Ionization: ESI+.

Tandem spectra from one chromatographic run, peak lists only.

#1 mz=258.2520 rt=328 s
72.048/1000,230.257/382,240.241/329,244.103/250,212.239/145,198.929/125,86.062/119,231.257/93,85.106/83,228.152/80
230.272/80,233.018/77,213.247/76,71.089/69,218.115/65,242.236/57,197.095/52,241.231/52

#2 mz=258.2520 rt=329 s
72.046/1000,230.253/854,212.244/456,240.240/378,83.083/153,231.256/151,230.280/148,72.099/139,86.071/137,242.249/135
62.062/130,213.241/119,57.075/110,200.927/110,67.057/94,85.104/88,243.254/79,103.060/74

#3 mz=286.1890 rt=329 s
91.059/1000,198.136/959,103.057/938,244.142/575,122.102/515,183.112/401,96.085/319,108.087/282,94.070/271,79.056/228
152.075/191,131.059/158,88.080/153,95.075/139,104.061/137,134.063/130,184.111/129,120.082/123

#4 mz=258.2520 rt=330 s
230.255/1000,72.049/719,212.243/367,240.239/199,72.042/133,213.250/102,175.939/94,200.928/92,147.098/72,241.237/70
85.105/66,216.953/66,94.036/60,130.069/58,180.934/54,122.071/52,231.112/52,57.073/50

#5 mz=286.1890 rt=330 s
91.059/1000,122.102/630,198.134/628,103.059/555,244.137/473,198.936/415,108.084/406,95.078/305,94.069/270,105.072/252
147.051/250,77.041/228,106.093/228,104.064/219,184.118/207,70.070/179,88.078/179,216.951/167

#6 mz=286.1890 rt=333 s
170.103/1000,171.109/677,156.086/263,184.121/164,157.094/157,172.117/102,129.072/59,182.100/57,198.134/51,91.059/42
128.067/40,185.122/39,197.128/37,286.186/35,240.184/32,155.090/28,196.121/28,181.092/27

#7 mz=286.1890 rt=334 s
170.102/1000,171.110/616,184.120/270,156.087/241,172.116/151,157.094/140,185.124/52,196.122/52,155.089/46,129.075/41
198.136/39,94.074/32,141.075/32,240.181/29,128.066/28,240.244/27,169.096/26,197.124/26

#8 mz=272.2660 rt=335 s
230.256/1000,212.245/719,231.260/307,254.262/118,87.051/116,213.245/78,148.196/64,140.054/49,150.910/49,152.067/48
85.105/46,212.025/46,86.068/41,163.911/36,202.136/33,243.123/33,163.104/31,184.019/31

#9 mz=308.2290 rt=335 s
209.881/1000,227.892/274,210.887/175,228.896/81,245.899/60,268.922/44,116.046/42,211.890/39,207.896/32,250.906/28
211.871/23

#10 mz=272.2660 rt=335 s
230.256/1000,212.244/240,231.255/192,87.049/78,213.246/60,85.106/52,86.064/51,57.070/35,130.910/35,254.250/24
232.267/23

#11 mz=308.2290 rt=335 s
209.880/1000,227.891/422,210.884/160,245.906/66,211.877/61,207.883/47,228.899/46,192.873/43,225.903/36,250.913/32
268.920/24

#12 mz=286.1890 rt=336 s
170.102/1000,171.109/680,156.087/292,184.118/188,157.093/170,172.116/157,198.132/50,196.119/44,182.101/40,240.184/39
197.126/38,128.067/37,185.119/34,169.095/31,155.091/29,129.073/24,168.085/23,286.188/23

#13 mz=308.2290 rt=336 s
209.880/1000,227.893/283,210.883/202,211.881/132,228.893/80,250.905/54,245.901/53,207.891/47,268.917/34,86.062/27
91.053/22

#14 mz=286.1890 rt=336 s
170.103/1000,171.110/738,156.087/312,184.119/231,172.116/184,157.094/178,198.136/40,240.183/39,128.067/38,197.124/35
182.103/31,129.075/31,185.123/30,169.093/28,155.090/27,142.082/27,286.191/26,196.119/25

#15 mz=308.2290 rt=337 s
209.880/1000,227.889/430,210.885/260,207.887/113,228.888/92,211.875/91,250.910/60,225.907/51,268.910/34,245.901/31
192.888/29,86.064/23,193.874/23

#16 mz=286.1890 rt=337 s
170.102/1000,171.109/697,156.086/272,184.117/181,172.115/170,157.093/163,129.074/40,240.180/40,196.119/39,128.066/37
169.095/36,198.136/31,197.124/30,182.102/27,185.122/24,155.089/23

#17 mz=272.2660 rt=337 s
230.256/1000,212.246/277,87.048/128,86.066/87,254.257/77,231.261/69,85.106/49,213.247/45,140.058/33

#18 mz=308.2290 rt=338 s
209.881/1000,227.889/228,210.886/169,250.901/100,207.887/63,191.859/49,268.919/44,228.900/34,245.907/24,229.889/23
236.185/23,208.895/21

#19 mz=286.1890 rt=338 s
170.102/1000,171.109/722,156.087/277,157.095/218,184.118/185,172.116/182,129.074/41,198.135/36,128.065/35,185.125/34
197.126/33,240.182/32,155.092/29,196.119/26,153.074/23,286.186/22,142.081/21,158.097/20

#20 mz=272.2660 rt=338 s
230.256/1000,212.244/262,87.050/171,231.262/159,213.244/76,233.263/75,86.061/59,136.940/36,150.911/35,57.074/34
147.915/30,132.910/27,254.257/27,130.914/25,87.040/23

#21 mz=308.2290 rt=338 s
209.881/1000,227.890/258,210.887/202,250.911/89,105.082/45,245.905/43,207.887/40,268.918/35,201.930/32,228.885/29
192.874/28,263.917/26,252.908/22,133.099/22

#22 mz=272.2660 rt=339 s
230.256/1000,212.247/432,231.262/281,87.048/214,254.253/126,86.061/111,130.914/48,212.018/46,198.936/45,81.073/40
213.241/39,142.082/25,254.315/25,240.100/24,71.093/24,117.073/24,180.920/24,79.059/23

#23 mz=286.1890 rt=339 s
170.102/1000,171.109/695,156.086/244,157.094/215,184.117/205,172.116/197,128.065/66,185.124/65,240.181/57,129.076/48
197.129/48,168.085/45,198.136/37,142.080/34,198.937/31,88.079/27,158.098/27,141.076/24

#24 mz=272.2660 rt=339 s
230.256/1000,212.243/456,231.263/162,254.247/92,232.252/88,87.048/86,130.914/63,79.058/57,213.252/57,71.089/50
177.199/45,245.979/45,200.022/44,198.930/42,230.282/39,240.024/38,108.087/33,85.104/32

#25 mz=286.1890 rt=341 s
170.102/1000,171.110/964,184.118/368,157.092/310,156.090/217,172.117/123,156.079/111,198.937/67,165.068/61,153.072/60
182.103/58,128.068/56,141.079/55,185.119/53,169.091/48,155.078/47,115.058/43,142.087/39

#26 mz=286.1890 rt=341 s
170.101/1000,171.109/857,157.092/363,184.116/212,172.113/202,156.089/146,197.123/95,181.062/94,91.058/77,199.129/73
88.080/72,128.069/70,228.108/67,155.082/52,127.058/50,240.248/39,105.073/35,182.098/35

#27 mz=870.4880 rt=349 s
870.495/1000,847.969/224,856.491/194,855.985/186,799.441/181,595.344/171,799.936/161,136.083/134,833.978/124,267.149/112
533.238/107,245.135/93,660.362/89,861.977/82,862.454/81,798.940/80,800.462/80,679.826/79

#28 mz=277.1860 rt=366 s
132.907/1000,133.916/874,179.114/859,149.912/711,150.918/587,235.177/583,129.074/281,200.913/253,116.063/232,167.922/171
201.051/152,202.054/120,217.171/118,236.189/114,219.145/108,160.097/91,183.045/91,154.085/89

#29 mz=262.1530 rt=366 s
246.120/1000,247.128/329,203.138/242,262.149/195,186.097/118,232.100/115,173.086/78,206.085/75,247.151/70,133.916/62
132.909/57,122.104/52,202.121/51,144.083/48,142.079/43,207.132/42,93.071/37,105.107/37

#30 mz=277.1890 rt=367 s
133.915/1000,132.911/801,179.113/735,235.176/688,149.913/456,150.923/246,168.930/223,163.087/186,201.057/186,167.925/163
176.149/163,134.918/152,151.929/138,150.909/125,174.942/123,236.176/123,55.941/108,119.073/108

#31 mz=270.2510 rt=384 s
88.079/1000,81.071/107,89.085/104,245.122/83,67.059/80,95.094/78,191.952/70,71.087/59,188.016/46,109.104/43
129.073/42,143.086/42,91.058/37,173.143/37

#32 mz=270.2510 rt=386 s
88.078/1000,95.093/152,79.058/101,81.075/78,132.903/68,89.089/57,153.984/57,158.103/57,148.098/53,89.077/51
85.106/49,109.106/49,83.085/46,133.077/46,225.870/46

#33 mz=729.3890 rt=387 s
497.283/1000,729.378/760,498.293/197,255.090/118,264.260/101,409.232/94,615.379/83,502.058/74,358.148/70,264.170/69
325.128/59,111.045/55,430.229/54,557.234/52,238.103/37,479.299/37,163.062/35,325.148/34

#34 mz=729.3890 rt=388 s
497.284/1000,729.394/752,325.138/261,498.290/201,273.103/171,255.095/119,615.370/82,409.225/79,167.033/78,405.209/77
399.196/74,499.302/67,655.726/58,305.739/42,274.105/33,423.939/28,379.192/26,518.327/24

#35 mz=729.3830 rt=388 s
729.390/1000,497.284/897,498.291/179,325.139/171,255.092/137,615.364/132,472.308/105,499.302/102,557.228/99,273.102/85
616.366/71,409.235/68,519.302/54,479.274/48,139.085/48,237.080/48,409.271/41,685.453/40

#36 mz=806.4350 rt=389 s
224.152/1000,102.054/698,253.275/533,136.078/329,806.425/276,553.742/187,380.182/171,596.317/144,254.160/131,648.789/131
172.122/127,227.222/122,693.349/120,644.430/116,654.882/116,291.163/111,614.398/111,797.413/109

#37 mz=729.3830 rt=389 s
497.284/1000,729.380/643,615.368/208,273.104/149,255.096/135,616.364/91,498.279/82,409.246/64,518.299/52,498.305/50
557.224/43,325.137/43,616.471/42,619.750/39,410.230/36,479.312/31,167.065/30,168.077/30

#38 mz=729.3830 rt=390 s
729.385/1000,497.281/978,615.365/383,498.295/151,325.138/146,255.092/143,616.363/129,409.228/100,519.310/89,516.283/85
273.102/81,405.222/75,518.324/67,557.261/64,515.284/61,197.103/49,641.336/47,472.308/47

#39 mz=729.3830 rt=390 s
729.382/1000,497.286/686,615.369/374,498.293/168,616.381/143,472.300/107,255.097/99,273.098/97,518.318/82,519.319/79
409.229/78,515.300/77,405.223/68,617.404/63,326.139/59,654.704/59,325.141/57,616.330/52

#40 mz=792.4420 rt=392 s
190.130/1000,136.081/323,148.118/306,370.226/284,655.918/243,70.068/193,249.161/175,714.732/175,176.117/169,389.200/151
193.144/143,217.145/140,219.117/140,232.112/140,286.164/135,84.046/132,398.214/130,540.395/124

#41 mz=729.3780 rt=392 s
615.368/1000,497.286/819,615.339/323,616.368/239,441.248/219,167.074/190,338.228/158,520.297/141,410.215/139,617.408/136
405.233/129,654.716/124,325.132/119,472.306/119,498.286/115,518.300/115,273.096/112,308.178/110

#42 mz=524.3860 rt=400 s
184.079/1000,104.109/226,125.005/123,166.065/121,105.119/109,185.079/107,86.101/92,188.213/90,110.112/55,336.849/54
98.986/49,151.052/46,355.220/43,83.090/39,267.143/39,412.150/39,507.373/39,338.169/36

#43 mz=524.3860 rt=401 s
184.080/1000,104.112/797,86.101/212,125.004/135,166.066/82,98.986/54,245.096/50,341.316/45,366.277/39,105.115/38
343.915/30,115.054/29,161.124/28,365.927/28,136.016/27,477.203/27,185.236/26,222.194/26

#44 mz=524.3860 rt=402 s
184.078/1000,104.112/896,86.100/404,125.005/362,211.980/188,166.066/146,260.122/118,341.315/75,340.329/58,216.087/45
70.071/39,186.081/37,479.329/37,507.364/37,349.169/34,87.107/33,109.101/31,87.057/30

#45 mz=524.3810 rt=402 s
104.111/1000,184.081/840,125.004/270,86.101/252,71.077/139,483.357/107,166.066/63,398.856/57,103.960/55,398.263/55
243.255/45,446.142/45,506.377/44,323.156/41,123.120/40,375.817/37,336.344/36,70.066/33

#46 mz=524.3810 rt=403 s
184.081/1000,104.111/526,125.004/319,86.099/264,384.246/158,166.067/101,185.086/78,341.313/42,184.115/38,151.923/31
506.365/31,93.079/24,258.120/24,123.123/24,253.916/24,297.149/24,130.075/23,193.063/23

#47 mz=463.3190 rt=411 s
463.318/1000,347.825/136,157.100/110,111.048/83,93.073/79,107.085/79,91.060/64,131.093/61,136.113/50,280.185/46
306.148/42,199.090/40,163.155/39,173.129/38,265.145/32,199.153/30,348.836/29,158.111/29

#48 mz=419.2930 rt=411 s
91.059/1000,293.144/162,232.144/119,184.965/115,83.011/92,112.061/92,164.130/90,193.094/88,137.097/74,92.058/68
192.077/63,243.126/63,256.016/61,112.052/59,359.194/55,186.949/53,95.050/51,171.080/51

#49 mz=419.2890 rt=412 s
91.058/1000,419.290/617,184.962/194,92.063/91,121.016/85,256.028/84,155.071/78,373.184/58,112.052/49,293.143/49
278.019/49,194.093/47,185.963/41,162.005/32,225.121/31,308.304/31,381.073/28,133.080/27

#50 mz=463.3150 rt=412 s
463.316/1000,377.208/114,337.167/95,347.827/59,111.045/46,127.043/45,171.124/41,186.091/34,267.210/28,365.836/26
338.176/25,142.065/24,83.017/24,171.070/23,216.102/22,145.107/21,129.073/21,139.117/19

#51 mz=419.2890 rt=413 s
91.058/1000,419.289/537,184.955/190,121.017/45,380.060/41,155.069/39,293.145/37,83.012/31,278.035/30,92.081/26
194.100/25,256.019/24,92.062/22,142.068/21,257.022/21,184.985/20

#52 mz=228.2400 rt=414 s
228.241/1000,116.112/322,91.054/147,100.082/120,72.049/118,130.123/93,102.095/74,107.063/70,155.093/64,202.078/57
178.931/45,109.109/40,133.060/40,144.100/37,81.073/36,114.098/34,82.071/32,85.107/32

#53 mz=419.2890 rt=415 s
419.289/1000,91.059/975,184.954/102,293.146/78,121.016/56,256.026/36,171.068/34,155.073/32,380.062/31,181.111/28
176.069/27,92.062/27,216.144/24,115.068/21,186.944/21

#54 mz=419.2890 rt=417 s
419.287/1000,293.144/101,333.177/20,184.953/16,121.016/16,171.068/15,142.064/12,374.309/10,144.088/9,380.053/9
200.104/9,265.169/6,256.026/6,357.243/6,294.157/5

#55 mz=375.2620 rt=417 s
375.259/1000,244.102/160,249.119/62,226.126/59,84.048/51,187.071/50,106.078/43,183.033/42,110.109/38,111.050/38
189.116/38,222.109/38,289.844/37,150.922/35,171.081/35,128.074/34,144.102/34,100.027/33

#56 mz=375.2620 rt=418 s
375.259/1000,249.118/196,338.859/60,290.156/48,185.105/46,207.146/43,186.105/41,187.096/40,93.036/35,275.138/33
149.024/26,234.142/26,289.162/23,103.060/23,155.093/23,228.955/22,150.919/21,155.072/21

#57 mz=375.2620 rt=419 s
375.261/1000,249.119/118,121.034/35,120.083/28,274.126/19,244.190/17,208.104/17,163.005/15,302.065/15,258.899/14
155.071/13,189.142/13,210.100/13,177.144/12,190.064/12,142.075/11,203.076/11,205.026/11

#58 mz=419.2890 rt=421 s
419.292/1000,91.057/131,171.070/111,293.135/107,263.150/43,164.110/36,249.168/27,280.859/23,333.169/22,137.009/21
268.122/16,105.070/15,223.158/14,142.063/13,153.093/13,167.077/13,186.946/13,332.819/13

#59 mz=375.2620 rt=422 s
375.264/1000,249.113/128,278.292/51,356.871/39,233.114/36,156.086/35,67.059/29,109.910/27,126.095/25,258.900/25
310.075/25,338.851/25,70.069/24,205.885/24,335.344/23,174.139/22,221.034/22,111.050/21

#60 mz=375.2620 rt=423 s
375.259/1000,249.115/187,230.090/184,219.123/58,157.066/53,259.112/42,210.006/36,131.090/30,186.097/30,230.252/30
109.067/29,149.074/29,339.855/29,150.085/28,154.127/28,236.831/28,193.102/27,210.199/27

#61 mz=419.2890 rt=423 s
419.287/1000,293.145/135,91.061/107,184.960/62,183.125/46,119.088/45,411.303/42,83.011/38,318.139/36,108.063/25
181.112/25,180.907/25,246.194/24,103.057/23,246.223/23,155.090/22,294.151/22,294.132/22

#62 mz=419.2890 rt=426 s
419.288/1000,250.177/164,121.066/144,293.149/128,248.173/126,91.059/69,98.099/61,148.069/48,286.905/48,299.935/47
85.058/45,143.093/45,155.127/45,312.281/44,105.077/42,128.951/42,248.109/42,264.185/42

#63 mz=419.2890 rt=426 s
419.290/1000,293.138/216,208.158/206,131.163/153,118.050/93,147.047/88,374.322/88,186.098/83,156.071/78,172.127/73
215.087/68,107.087/65,183.085/65,198.940/65,230.191/65,264.167/65,338.989/63,81.076/60

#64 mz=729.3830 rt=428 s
497.283/1000,729.384/723,498.289/260,409.225/221,641.340/206,141.123/171,238.111/138,321.180/98,455.863/79,299.199/78
347.274/78,656.717/78,472.114/68,127.051/62,255.092/60,548.744/59,275.113/49,466.160/48

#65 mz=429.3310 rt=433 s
429.326/1000,348.832/136,347.816/94,131.141/86,401.270/65,295.135/64,212.016/62,126.989/61,263.986/58,365.860/58
84.090/55,192.145/53,170.100/50,237.099/49,353.207/49,109.039/43,171.138/43,260.118/42

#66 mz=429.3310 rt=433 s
429.326/1000,160.995/161,120.984/156,347.826/85,105.073/75,330.824/75,91.058/59,138.993/41,275.198/39,293.213/38
311.299/36,124.104/35,261.130/33,230.947/32

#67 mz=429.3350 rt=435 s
429.332/1000,347.815/225,128.958/108,287.867/103,388.859/99,261.130/64,223.156/62,138.048/46,235.104/46,284.156/45
184.213/43,107.081/39,120.991/39,322.321/39,121.104/37,188.064/36,198.227/33,264.182/32

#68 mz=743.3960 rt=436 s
743.401/1000,497.287/922,498.290/431,325.130/300,269.110/168,409.235/153,287.114/117,499.296/106,173.102/69,630.381/59
215.191/56,354.209/54,312.118/51,441.449/51,511.342/43,126.032/42,239.107/41,510.418/41

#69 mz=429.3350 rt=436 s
429.332/1000,348.830/114,138.992/99,212.058/91,117.913/81,320.070/72,147.120/68,143.091/65,103.063/62,348.183/48
91.054/46,106.067/45,299.158/38,410.279/38,210.954/37,120.985/35,135.050/35,135.082/35

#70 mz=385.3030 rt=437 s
385.299/1000,173.139/355,213.012/157,185.139/142,131.092/134,183.102/122,269.851/122,91.052/117,276.913/99,106.076/87
100.078/80,131.071/77,158.122/77,254.186/77,91.060/72,269.112/72,127.072/70,343.168/70

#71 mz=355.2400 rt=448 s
191.113/1000,177.135/854,175.079/641,137.098/515,121.070/416,119.090/413,161.101/239,91.058/189,147.054/132,105.076/110
135.084/105,176.081/105,178.136/105,149.104/97,133.103/89,122.074/88,135.049/85,134.115/81

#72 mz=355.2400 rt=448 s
177.134/1000,191.114/996,175.082/695,119.090/469,192.118/302,147.049/299,121.070/290,137.103/276,119.056/234,133.106/226
178.134/162,120.096/127,134.113/107,161.101/100,147.085/97,79.058/96,135.120/94,133.064/87

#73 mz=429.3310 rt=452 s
429.332/1000,97.108/54,124.066/52,347.834/35,83.087/34,240.238/30,214.218/27,270.196/26,132.079/25,333.154/25
330.820/24,171.179/21,79.058/20,255.204/20,336.252/20,55.061/19,120.978/19,153.906/19

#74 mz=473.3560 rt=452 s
473.361/1000,127.039/148,121.070/75,416.826/52,109.106/41,105.072/38,117.074/38,187.158/37,234.159/34,242.118/33
95.090/31,105.079/31,96.092/30,107.087/30,152.094/30,190.135/30
